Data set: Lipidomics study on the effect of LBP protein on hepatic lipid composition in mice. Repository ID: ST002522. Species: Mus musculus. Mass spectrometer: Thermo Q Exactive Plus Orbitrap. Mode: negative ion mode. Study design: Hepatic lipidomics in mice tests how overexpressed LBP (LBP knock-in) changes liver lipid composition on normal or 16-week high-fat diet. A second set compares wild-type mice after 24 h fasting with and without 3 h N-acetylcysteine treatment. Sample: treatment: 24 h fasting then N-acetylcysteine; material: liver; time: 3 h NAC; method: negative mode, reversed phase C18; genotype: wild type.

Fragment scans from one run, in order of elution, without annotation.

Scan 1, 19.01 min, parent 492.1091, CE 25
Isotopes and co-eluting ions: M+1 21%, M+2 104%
**large [> 50 %]** 456.132
**medium [10–50 %]** 220.853 492.108

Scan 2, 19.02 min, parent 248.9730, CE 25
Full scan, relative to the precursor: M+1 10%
**large [> 50 %]** 248.973
**small [≤ 10 %]** 112.985

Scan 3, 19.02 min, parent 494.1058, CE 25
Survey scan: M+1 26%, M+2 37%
**large [> 50 %]** 458.129 494.106
**medium [10–50 %]** 220.853 222.850 456.131
**small [≤ 10 %]** 229.170

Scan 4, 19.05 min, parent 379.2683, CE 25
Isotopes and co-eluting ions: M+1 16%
**large [> 50 %]** 168.047 229.279 277.264 301.224

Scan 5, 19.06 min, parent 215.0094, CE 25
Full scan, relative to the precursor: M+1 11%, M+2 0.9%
**large [> 50 %]** 215.009
**small [≤ 10 %]** 182.859

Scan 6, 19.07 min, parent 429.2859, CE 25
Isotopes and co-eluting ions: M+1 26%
**large [> 50 %]** 99.008 301.226 429.284
**medium [10–50 %]** 83.049 85.009 145.051 209.239 222.154

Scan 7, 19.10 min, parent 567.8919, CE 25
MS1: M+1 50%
**large [> 50 %]** 81.367 89.518 94.416 96.077 231.310 283.521

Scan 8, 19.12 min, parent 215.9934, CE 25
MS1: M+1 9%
**large [> 50 %]** 215.993
**small [≤ 10 %]** 125.872 144.008 157.862

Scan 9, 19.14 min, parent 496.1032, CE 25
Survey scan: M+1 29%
**large [> 50 %]** 458.128 460.124 496.103
**medium [10–50 %]** 222.850 224.847
**small [≤ 10 %]** 301.214

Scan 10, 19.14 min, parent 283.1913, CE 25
**large [> 50 %]** 228.941 239.202 240.870 265.181
**medium [10–50 %]** 77.893 92.906 194.929 209.916 215.123 221.191

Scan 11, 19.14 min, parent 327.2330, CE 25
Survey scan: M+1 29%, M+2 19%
**large [> 50 %]** 75.007 269.212 283.242
**medium [10–50 %]** 83.950 106.139 110.940 151.904 252.025

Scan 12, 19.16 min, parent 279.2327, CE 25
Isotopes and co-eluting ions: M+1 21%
**large [> 50 %]** 279.233
**small [≤ 10 %]** 77.968

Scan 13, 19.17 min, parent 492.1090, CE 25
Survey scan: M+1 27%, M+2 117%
**large [> 50 %]** 456.132
**medium [10–50 %]** 220.853 492.108

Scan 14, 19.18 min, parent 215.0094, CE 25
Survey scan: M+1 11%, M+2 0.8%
**large [> 50 %]** 215.009
**small [≤ 10 %]** 182.859

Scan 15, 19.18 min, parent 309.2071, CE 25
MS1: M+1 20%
**large [> 50 %]** 149.097 222.850 293.212 301.218
**medium [10–50 %]** 75.007 81.097 106.947 128.904 222.828

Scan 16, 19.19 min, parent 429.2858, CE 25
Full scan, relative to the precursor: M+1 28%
**large [> 50 %]** 83.049 99.008 301.215 323.879
**medium [10–50 %]** 144.899 177.936 260.318 263.752

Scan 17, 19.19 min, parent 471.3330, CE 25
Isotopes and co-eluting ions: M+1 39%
**large [> 50 %]** 227.096 301.219 471.338
**medium [10–50 %]** 113.022 261.132

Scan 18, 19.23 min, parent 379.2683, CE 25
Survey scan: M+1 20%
**large [> 50 %]** 98.269 217.370 227.535 227.557 301.209 301.243

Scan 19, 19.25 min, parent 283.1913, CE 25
**large [> 50 %]** 283.195
**medium [10–50 %]** 239.202 240.869 265.180
**small [≤ 10 %]** 112.045 128.983 163.836 221.190

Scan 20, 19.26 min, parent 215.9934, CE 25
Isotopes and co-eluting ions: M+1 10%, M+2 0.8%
**large [> 50 %]** 215.993
**small [≤ 10 %]** 125.872 144.008 157.862

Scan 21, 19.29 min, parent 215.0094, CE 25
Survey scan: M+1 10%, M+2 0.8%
**large [> 50 %]** 215.009
**small [≤ 10 %]** 182.858

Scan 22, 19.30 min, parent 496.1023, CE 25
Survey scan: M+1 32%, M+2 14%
**large [> 50 %]** 458.129 460.126 496.104
**medium [10–50 %]** 222.848 224.845 301.229
**small [≤ 10 %]** 76.919 189.988 203.963 209.971 318.854 322.979 370.668

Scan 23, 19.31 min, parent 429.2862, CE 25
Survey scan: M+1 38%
**large [> 50 %]** 83.049 99.007 228.148 228.170 429.281
**medium [10–50 %]** 130.887 145.050 194.918 265.118 301.237

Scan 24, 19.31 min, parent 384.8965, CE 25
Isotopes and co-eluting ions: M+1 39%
**large [> 50 %]** 110.935 129.974 144.900 227.174 227.199 301.231

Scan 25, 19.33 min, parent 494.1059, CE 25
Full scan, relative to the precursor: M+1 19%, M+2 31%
**large [> 50 %]** 458.129 494.106
**medium [10–50 %]** 222.850 456.131
**small [≤ 10 %]** 220.853 227.139 301.217

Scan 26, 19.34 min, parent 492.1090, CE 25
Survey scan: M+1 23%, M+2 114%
**large [> 50 %]** 456.132
**medium [10–50 %]** 220.853 492.109

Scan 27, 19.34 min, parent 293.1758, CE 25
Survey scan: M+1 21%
**large [> 50 %]** 221.154 236.105 293.178
**medium [10–50 %]** 193.160 208.065 220.147
**small [≤ 10 %]** 249.187

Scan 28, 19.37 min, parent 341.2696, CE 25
**large [> 50 %]** 75.008 297.243
**medium [10–50 %]** 115.919 148.855 158.975 222.840 229.096 229.118 239.041 281.087 283.264 301.235 339.030 341.270

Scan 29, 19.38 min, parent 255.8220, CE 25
**large [> 50 %]** 219.845
**small [≤ 10 %]** 255.822

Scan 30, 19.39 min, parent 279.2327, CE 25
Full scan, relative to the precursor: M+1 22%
**large [> 50 %]** 279.233
**small [≤ 10 %]** 194.049
